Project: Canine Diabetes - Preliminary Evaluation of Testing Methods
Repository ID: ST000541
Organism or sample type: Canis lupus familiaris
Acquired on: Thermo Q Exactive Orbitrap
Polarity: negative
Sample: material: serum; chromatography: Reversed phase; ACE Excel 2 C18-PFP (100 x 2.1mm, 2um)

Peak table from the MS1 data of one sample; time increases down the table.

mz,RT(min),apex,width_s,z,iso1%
261.0290,7.99,2.5e5,3,1,10
189.0299,7.99,2.4e5,2,1,7
377.1462,7.99,1.7e5,2,1,20
267.0460,7.99,1.1e5,2,-,-
421.1363,7.99,1.4e5,2,1,20
376.1383,7.99,8.9e4,2,-,-
435.1408,8.00,1.1e5,2,1,30
303.0180,8.01,1.3e5,2,1,15
297.0614,8.02,1.5e5,2,1,13
187.0070,8.02,1.2e5,3,1,10
273.0914,8.03,2.4e5,2,1,13
297.0049,8.03,3.3e5,3,1,12
266.8967,8.03,1.2e5,3,-,-
358.9754,8.03,8.3e4,2,1,12
160.8421,8.03,5.5e5,25,-,-
162.8391,8.03,5.2e5,25,1,3
268.8946,8.03,1.3e5,3,1,8
226.0874,8.04,9.8e4,2,-,-
202.0543,8.04,1.7e5,2,1,19
302.0557,8.04,1.6e5,2,1,14
240.0853,8.05,5.9e5,2,1,8
130.0874,8.05,2.2e5,2,-,-
230.0563,8.05,1.4e5,2,1,9
308.0731,8.05,1.0e5,2,-,-
121.0296,8.05,3.6e5,3,-,-
241.1193,8.06,1.2e5,2,1,15
258.9915,8.06,1.3e5,4,1,11
239.9972,8.07,1.0e5,3,-,-
304.0859,8.07,2.0e5,2,1,13
119.9470,8.08,9.7e4,35,-,-
170.9444,8.08,8.1e4,34,-,-
203.0826,8.09,9.0e4,2,-,-
226.0697,8.10,1.9e5,2,1,10
230.9967,8.10,1.7e5,3,1,9
216.0407,8.10,7.4e4,2,-,-
431.1722,8.10,2.1e5,1,1,29
286.0888,8.10,1.1e5,2,1,19
361.0128,8.10,9.0e4,2,1,22
413.0278,8.10,8.9e4,2,1,20
203.0020,8.11,3.1e5,2,1,7
345.0403,8.11,2.7e5,2,1,16
251.0591,8.11,2.2e5,2,1,13
351.0571,8.11,1.9e5,2,1,19
261.0878,8.11,1.5e5,2,1,20
171.0664,8.11,1.4e5,2,-,-
127.0765,8.11,1.1e5,2,-,-
203.0925,8.11,8.2e4,3,-,-
273.0410,8.11,8.1e4,2,-,-
210.0772,8.11,1.9e5,2,1,11
230.9558,8.11,7.8e4,50,-,-
129.9758,8.12,9.4e4,31,-,-
197.9631,8.12,7.2e4,34,-,-
153.0193,8.13,1.5e5,2,-,-
200.9862,8.13,1.0e5,4,1,10
440.2513,8.13,9.2e4,2,1,20
215.0921,8.14,1.3e5,2,1,11
135.0452,8.14,1.3e5,3,-,-
242.9966,8.15,7.0e5,4,1,10
201.1132,8.15,2.5e5,2,1,10
747.3679,8.16,9.2e4,2,1,34
281.0600,8.16,8.2e4,2,1,15
306.1015,8.16,6.9e5,3,1,14
254.1033,8.16,9.7e4,2,1,15
328.0835,8.17,7.2e4,3,1,14
745.8420,8.18,2.4e5,2,2,75
297.0614,8.18,1.7e5,2,1,14
185.0277,8.19,3.7e5,4,1,9
230.9967,8.19,2.6e5,3,1,11
277.0021,8.19,2.1e5,3,1,11
215.0921,8.21,9.7e4,3,-,-
258.9915,8.21,3.2e5,3,1,10
242.0127,8.22,1.2e5,3,1,11
260.0596,8.22,9.8e4,2,-,-
308.0726,8.22,4.1e5,2,1,12
164.8362,8.22,2.5e5,6,-,-
370.0429,8.22,1.8e5,2,1,17
292.0568,8.22,7.2e4,2,-,-
208.0745,8.23,6.7e5,2,1,9
232.0533,8.23,2.4e5,2,1,12
429.1553,8.23,1.5e5,2,1,22
257.0753,8.23,1.2e5,2,-,-
297.9703,8.23,2.1e5,2,1,14
318.0281,8.23,1.2e5,2,-,-
270.0745,8.23,1.2e5,2,-,-
284.0748,8.23,1.1e5,2,-,-
435.1721,8.23,8.9e4,2,1,13
128.1084,8.23,7.8e4,2,-,-
232.1169,8.24,1.7e5,2,1,18
292.0271,8.24,1.3e5,2,-,-
93.0074,8.24,1.0e5,53,-,-
407.0890,8.24,9.9e4,2,-,-
298.0439,8.24,7.9e4,2,-,-
136.0403,8.24,7.7e4,2,-,-
426.1204,8.24,1.5e5,2,1,20
230.0255,8.24,9.7e4,3,-,-
180.0300,8.24,4.8e5,2,1,9
485.0556,8.24,7.5e4,2,-,-
145.0869,8.25,1.1e5,3,-,-
340.9946,8.25,7.4e4,3,-,-
299.0205,8.25,3.0e5,3,1,12
288.9916,8.25,1.2e5,3,-,-
79.9566,8.25,1.2e5,3,-,-
246.9916,8.25,8.0e4,3,-,-
279.9894,8.25,2.7e5,4,1,11
367.0077,8.25,8.9e4,2,-,-
306.1015,8.26,3.6e5,2,1,12
269.9609,8.26,7.7e4,4,-,-
158.0822,8.26,4.9e5,3,1,8
157.0871,8.26,8.3e4,2,-,-
250.0251,8.27,9.2e4,2,1,15
74.0238,8.27,8.4e4,2,-,-
228.0432,8.27,8.4e4,2,1,14
260.0537,8.27,4.7e5,2,1,13
322.0242,8.27,1.3e5,2,1,13
250.0719,8.28,2.3e5,2,1,13
371.1344,8.28,8.1e4,3,1,23
230.9968,8.29,3.2e5,3,1,8
230.1031,8.29,1.1e5,2,-,-
332.1251,8.31,1.7e5,2,1,20
263.0229,8.32,8.9e4,3,1,13
185.0278,8.32,9.2e4,4,-,-
288.0988,8.33,1.5e5,2,1,16
247.1185,8.33,2.3e5,2,1,12
202.1084,8.34,2.7e5,2,1,10
325.0896,8.34,1.3e5,3,1,14
203.0019,8.36,1.1e5,3,1,9
213.9638,8.36,1.3e5,3,1,10
171.0663,8.37,1.2e5,2,1,10
308.1172,8.37,5.0e5,2,1,14
92.9276,8.41,7.5e4,15,-,-
236.0927,8.41,8.3e4,2,1,14
186.0772,8.41,7.6e4,7,-,-
203.0827,8.42,8.8e4,3,-,-
217.1079,8.42,1.8e5,2,1,10
254.0127,8.42,1.3e5,2,1,13
202.1085,8.43,4.7e5,2,1,10
207.0774,8.43,1.7e5,2,1,10
164.0718,8.43,1.0e5,2,-,-
180.9731,8.43,4.6e5,141,-,-
75.0265,8.44,2.3e5,1,-,-
129.9758,8.44,9.5e4,15,-,-
302.1145,8.44,1.4e5,2,1,19
329.0877,8.44,8.9e4,2,1,13
187.0070,8.44,2.1e5,3,1,8
243.9742,8.44,8.7e4,3,-,-
240.0467,8.45,9.9e4,2,-,-
402.0152,8.45,8.5e4,2,1,15
431.1289,8.45,7.5e4,2,1,20
75.0266,8.45,3.4e5,2,1,4
334.0277,8.45,3.0e5,2,1,11
262.0283,8.45,2.5e5,2,1,9
84.0449,8.45,1.8e5,2,-,-
340.0445,8.45,1.7e5,2,1,14
220.0648,8.45,1.0e5,3,1,21
409.1469,8.45,9.2e4,2,1,21
279.0178,8.46,3.1e5,3,1,12
314.8828,8.46,1.8e5,4,1,7
230.0127,8.47,2.2e5,3,1,8
336.0521,8.48,1.1e5,2,1,17
197.9631,8.48,8.0e4,15,-,-
233.0431,8.49,3.5e5,2,1,13
186.1135,8.49,7.9e4,2,-,-
295.0131,8.49,7.7e4,2,-,-
361.2231,8.50,1.4e5,4,-,-
126.8811,8.50,1.1e5,3,-,-
224.0926,8.51,8.4e4,2,-,-
115.0035,8.51,6.1e5,2,1,5
114.0194,8.51,4.5e5,2,1,6
71.0131,8.51,1.1e5,2,-,-
316.0347,8.51,5.8e5,2,1,12
487.1544,8.51,4.9e5,2,1,21
322.0517,8.51,4.5e5,2,1,10
257.9341,8.51,1.6e5,2,-,-
509.1358,8.51,8.2e4,2,-,-
290.0411,8.52,4.0e5,3,1,10
384.0225,8.52,2.2e5,2,1,11
172.8679,8.52,1.4e5,3,-,-
157.0870,8.52,1.4e5,2,-,-
362.0405,8.52,1.3e5,3,1,9
158.8467,8.52,1.2e5,2,-,-
170.8333,8.52,9.5e4,3,-,-
241.9615,8.52,8.5e4,2,-,-
312.0236,8.52,8.4e4,3,-,-
170.8709,8.52,2.1e5,3,-,-
184.0978,8.52,1.8e5,2,1,8
203.0019,8.52,1.2e5,4,-,-
309.1011,8.54,2.6e5,3,1,16
107.0501,8.55,5.0e5,2,1,7
219.0273,8.55,1.9e5,2,1,11
212.0024,8.55,9.3e4,4,-,-
208.9986,8.55,7.6e4,2,-,-
195.0637,8.56,5.7e5,2,1,7
257.0342,8.56,1.6e5,2,1,15
263.0511,8.56,9.4e4,2,1,9
175.0974,8.57,1.4e5,8,1,10
318.1014,8.57,8.8e4,2,-,-
237.0437,8.57,8.4e4,2,-,-
119.9470,8.57,1.0e5,15,-,-
193.0352,8.58,9.4e4,3,-,-
166.0509,8.59,4.0e5,2,1,11
